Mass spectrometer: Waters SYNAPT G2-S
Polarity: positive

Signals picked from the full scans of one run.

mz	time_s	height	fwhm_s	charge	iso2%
427.244	576	1.3e3	20	1	-
166.084	576	1.2e3	133	-	-
339.250	576	1.0e3	20	-	-
441.295	576	7.5e2	37	-	-
664.517	576	6.4e2	28	-	-
379.112	576	4.8e2	20	-	-
258.821	576	4.7e2	93	-	-
359.103	576	4.6e2	28	-	-
135.092	576	4.2e2	157	-	-
151.097	576	4.1e2	65	-	-
192.139	576	3.0e2	40	-	-
186.998	576	2.6e2	44	-	-
531.384	580	1.1e3	37	-	-
285.203	580	7.7e2	45	-	-
185.115	580	6.8e2	124	-	-
333.276	580	6.4e2	32	-	-
382.315	580	5.9e2	65	-	-
343.072	580	4.8e2	15	-	-
449.198	580	4.7e2	185	-	-
195.123	580	4.3e2	40	-	-
160.097	580	4.0e2	65	-	-
190.133	580	4.0e2	28	-	-
577.244	580	3.9e2	137	-	-
317.137	580	3.4e2	40	-	-
347.131	580	3.2e2	70	-	-
282.279	584	1.5e3	20	-	-
224.029	584	1.3e3	108	-	-
609.360	584	1.0e3	25	-	-
236.165	584	6.3e2	45	-	-
329.228	584	6.1e2	48	-	-
515.352	584	5.1e2	20	-	-
185.889	584	4.6e2	85	-	-
472.812	584	4.1e2	72	-	-
489.194	584	4.1e2	120	-	-
293.172	584	3.8e2	154	-	-
114.092	584	3.7e2	110	-	-
299.110	584	3.4e2	53	-	-
229.155	584	3.4e2	20	-	-
338.342	584	2.7e2	24	-	-
353.265	589	1.9e3	17	-	-
261.109	589	1.5e3	212	-	-
250.178	589	1.4e3	21	-	-
282.221	589	1.1e3	169	-	-
268.850	589	9.2e2	85	-	-
136.022	589	5.9e2	225	-	-
187.094	589	5.6e2	57	-	-
147.092	589	5.1e2	108	-	-
145.105	589	3.8e2	138	-	-
343.173	589	3.5e2	65	-	-
232.810	589	3.4e2	80	-	-
709.320	589	2.2e2	32	-	-
257.136	592	1.6e3	248	1	-
405.171	592	8.5e2	184	-	-
174.082	592	7.2e2	161	-	-
353.209	592	5.2e2	101	-	-
153.068	592	4.0e2	129	-	-
691.505	592	3.8e2	40	-	-
734.804	592	3.8e2	25	-	-
623.375	592	3.8e2	25	-	-
273.131	592	3.7e2	48	-	-
326.885	592	3.4e2	25	-	-
218.834	592	3.2e2	45	-	-
495.330	592	3.2e2	20	-	-
329.190	592	3.2e2	37	-	-
271.117	592	2.6e2	25	-	-
301.075	597	2.1e3	241	-	-
375.213	597	1.4e3	245	1	-
187.126	597	1.3e3	194	-	-
216.837	597	1.0e3	88	-	-
252.876	597	9.7e2	109	-	-
305.155	597	4.9e2	124	-	-
802.797	597	4.6e2	25	-	-
634.874	597	4.4e2	20	-	-
152.022	597	4.2e2	113	-	-
404.822	597	3.4e2	28	-	-
104.070	597	3.2e2	32	-	-
410.852	597	3.1e2	28	-	-
190.097	597	3.1e2	169	-	-
640.813	597	2.8e2	33	-	-
336.837	600	6.8e2	76	-	-
393.294	600	6.1e2	65	-	-
226.159	600	5.7e2	141	-	-
241.178	600	4.1e2	28	-	-
291.157	600	3.1e2	32	-	-
274.097	600	3.1e2	93	-	-
199.180	604	1.4e3	185	-	-
352.809	604	6.1e2	52	-	-
274.171	604	5.9e2	85	-	-
313.162	604	5.5e2	93	-	-
177.113	604	5.3e2	36	-	-
401.141	604	4.2e2	65	-	-
163.122	604	3.7e2	140	-	-
665.297	604	3.2e2	57	-	-
141.066	604	3.1e2	25	-	-
368.777	604	2.7e2	37	-	-
385.234	609	5.3e2	20	-	-
333.333	609	4.0e2	113	-	-
318.125	609	4.0e2	48	-	-
401.214	609	3.6e2	25	-	-
399.245	609	3.2e2	25	-	-
